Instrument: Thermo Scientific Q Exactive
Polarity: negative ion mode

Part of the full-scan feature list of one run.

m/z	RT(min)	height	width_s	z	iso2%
447.967	17.57	1.2e5	9	-	-
578.452	17.57	1.2e5	3	-	-
362.988	17.57	1.1e5	4	-	-
466.954	17.57	3.7e5	7	-	-
475.951	17.57	3.6e5	3	-	-
569.933	17.57	2.3e5	4	-	-
630.961	17.57	2.2e5	5	-	-
517.955	17.57	2.1e5	7	-	-
696.932	17.57	2.1e5	6	-	-
682.938	17.57	2.1e5	2	-	-
470.925	17.57	2.0e5	7	-	-
568.986	17.57	1.7e5	5	-	-
662.909	17.57	1.5e5	4	-	-
508.939	17.57	1.4e5	2	-	-
552.027	17.57	1.3e5	3	-	-
329.175	17.57	1.3e5	7	-	-
660.956	17.57	1.2e5	2	-	-
592.947	17.57	1.1e5	5	-	-
314.969	17.57	1.1e5	8	-	-
443.996	17.57	9.8e4	2	-	-
328.793	17.57	9.1e4	7	-	-
422.968	17.57	8.2e4	4	-	-
384.951	17.58	3.4e5	6	-	-
600.934	17.58	2.6e5	4	-	-
533.986	17.58	2.0e5	4	-	-
614.929	17.58	1.9e5	5	-	-
575.988	17.58	1.8e5	3	-	-
232.979	17.58	1.6e5	4	-	-
232.965	17.58	1.4e5	7	-	-
410.004	17.58	1.4e5	3	-	-
405.928	17.58	1.3e5	2	-	-
369.972	17.58	1.2e5	5	-	-
370.981	17.58	1.1e5	3	-	-
451.975	17.58	9.5e4	7	-	-
141.124	17.58	9.2e4	6	-	-
141.194	17.58	9.1e4	5	-	-
171.027	17.58	8.6e4	4	-	-
329.980	17.59	2.5e5	5	-	-
580.906	17.59	2.0e5	4	-	-
528.932	17.59	2.0e5	5	-	-
518.931	17.59	1.8e5	4	-	-
498.903	17.59	1.7e5	4	-	-
454.945	17.59	1.6e5	4	-	-
388.922	17.59	1.6e5	8	-	-
173.957	17.59	1.5e5	2	-	-
492.907	17.59	1.4e5	6	-	-
380.935	17.59	1.4e5	7	-	-
646.877	17.59	1.4e5	4	-	-
245.997	17.59	1.4e5	8	-	-
101.011	17.59	1.4e5	10	-	-
590.942	17.59	1.2e5	5	-	-
496.949	17.59	1.1e5	5	-	-
552.928	17.59	1.1e5	3	-	-
240.992	17.59	1.0e5	2	-	-
524.939	17.59	9.4e4	3	-	-
138.988	17.59	8.5e4	4	-	-
353.941	17.59	8.4e4	4	-	-
212.091	17.59	7.9e4	6	-	-
401.963	17.59	7.8e4	4	-	-
138.971	17.59	7.5e4	5	-	-
140.987	17.59	7.2e4	5	-	-
140.971	17.59	7.0e4	3	-	-
302.948	17.60	3.8e5	7	-	-
101.981	17.60	3.6e5	2	-	-
140.999	17.60	3.5e5	8	-	-
140.993	17.60	2.5e5	6	-	-
180.933	17.60	2.3e5	4	-	-
298.932	17.60	2.3e5	16	-	-
564.874	17.60	2.0e5	3	-	-
532.925	17.60	1.7e5	6	-	-
328.796	17.60	6.2e4	3	-	-
144.975	17.61	4.0e5	18	-	-
220.945	17.61	3.9e5	10	-	-
196.983	17.61	2.9e5	10	-	-
436.928	17.61	2.7e5	6	-	-
450.923	17.61	2.6e5	6	-	-
368.920	17.61	2.5e5	7	-	-
482.871	17.61	1.6e5	3	-	-
280.969	17.61	1.3e5	8	-	-
452.984	17.61	8.2e4	5	-	-
522.863	17.61	7.6e4	3	-	-
140.944	17.61	7.5e4	3	-	-
141.047	17.61	6.5e4	7	-	-
416.899	17.62	2.0e5	5	-	-
330.964	17.62	1.8e5	7	-	-
410.904	17.62	1.3e5	5	-	-
392.881	17.62	1.2e5	3	-	-
438.907	17.62	1.1e5	5	-	-
114.934	17.62	8.2e4	4	-	-
99.926	17.62	7.5e4	3	-	-
96.939	17.62	7.1e4	4	-	-
84.991	17.62	6.7e4	7	-	-
402.917	17.62	5.9e4	11	-	-
236.953	17.62	5.6e4	3	-	-
179.049	17.62	5.4e4	3	-	-
112.052	17.63	2.4e5	12	-	-
354.925	17.63	2.0e5	5	-	-
158.939	17.63	1.6e5	4	-	-
179.976	17.63	1.4e5	17	-	-
248.961	17.63	1.3e5	10	-	-
